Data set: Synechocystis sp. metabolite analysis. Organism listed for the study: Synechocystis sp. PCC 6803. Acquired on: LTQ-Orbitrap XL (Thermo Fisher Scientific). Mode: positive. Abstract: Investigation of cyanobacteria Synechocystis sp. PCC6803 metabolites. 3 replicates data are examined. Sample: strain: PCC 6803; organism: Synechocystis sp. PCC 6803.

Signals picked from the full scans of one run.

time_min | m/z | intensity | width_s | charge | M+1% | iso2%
23.80 | 307.0592 | 2.7e5 | 16 | 2 | 24 | -
23.80 | 307.1050 | 2.6e5 | 15 | 2 | 26 | -
23.83 | 307.0831 | 1.3e8 | 20 | 2 | 26 | -
23.83 | 613.1590 | 3.3e7 | 16 | 1 | 24 | 9
23.83 | 308.0822 | 1.7e7 | 20 | 1 | 2 | -
23.83 | 308.5825 | 2.6e6 | 18 | 1 | 3 | -
23.83 | 1247.2934 | 3.4e5 | 16 | 1 | 60 | -
23.83 | 1116.4910 | 3.1e5 | 22 | - | - | -
23.83 | 930.2264 | 3.0e5 | 16 | - | - | -
23.83 | 667.0787 | 2.9e5 | 26 | 1 | 21 | -
23.83 | 307.5751 | 2.6e5 | 16 | 2 | 39 | -
23.83 | 333.5387 | 2.5e5 | 22 | - | - | -
23.86 | 307.0991 | 4.8e5 | 15 | 2 | 19 | -
23.86 | 307.0657 | 4.2e5 | 15 | 2 | 20 | -
23.89 | 277.5646 | 3.9e5 | 26 | 2 | 27 | -
23.92 | 635.1411 | 2.0e6 | 26 | 1 | 22 | -
23.92 | 1116.9924 | 4.3e5 | 22 | - | - | -
23.92 | 1117.4934 | 2.5e5 | 22 | 1 | 22 | -
23.95 | 175.1189 | 8.3e6 | 11 | 1 | 6 | -
23.95 | 657.1231 | 4.1e5 | 33 | 1 | 19 | -
24.07 | 175.1189 | 8.1e6 | 14 | - | - | -
24.11 | 611.1436 | 4.2e5 | 22 | 1 | 20 | -
24.14 | 160.5762 | 3.0e6 | 11 | 2 | 21 | -
24.14 | 664.1163 | 2.7e6 | 31 | 1 | 22 | 4
24.14 | 306.0755 | 1.8e6 | 24 | 2 | 21 | -
24.14 | 686.0983 | 5.1e5 | 24 | 1 | 21 | 5
24.18 | 332.5616 | 2.0e6 | 30 | 2 | 24 | -
24.18 | 601.1835 | 2.8e5 | 79 | 1 | 25 | -
24.23 | 160.5762 | 4.8e6 | 18 | 2 | 13 | -
24.23 | 583.1729 | 2.1e6 | 88 | 1 | 22 | 4
24.23 | 320.1450 | 2.0e6 | 20 | 1 | 12 | 1
24.23 | 395.1229 | 2.4e5 | 18 | 1 | 14 | -
24.27 | 198.0652 | 8.0e5 | 19 | 2 | 15 | -
24.41 | 160.5763 | 1.9e6 | 13 | - | - | -
24.59 | 1139.6518 | 4.3e5 | 120 | - | - | -
25.48 | 305.0675 | 4.0e5 | 32 | 2 | 20 | -
25.53 | 829.2819 | 3.4e5 | 29 | 1 | 38 | 13
25.53 | 851.2639 | 2.6e5 | 29 | 1 | 34 | 10
25.59 | 500.0911 | 9.0e5 | 35 | 1 | 16 | 3
25.59 | 324.0590 | 8.1e5 | 35 | 1 | 11 | 2
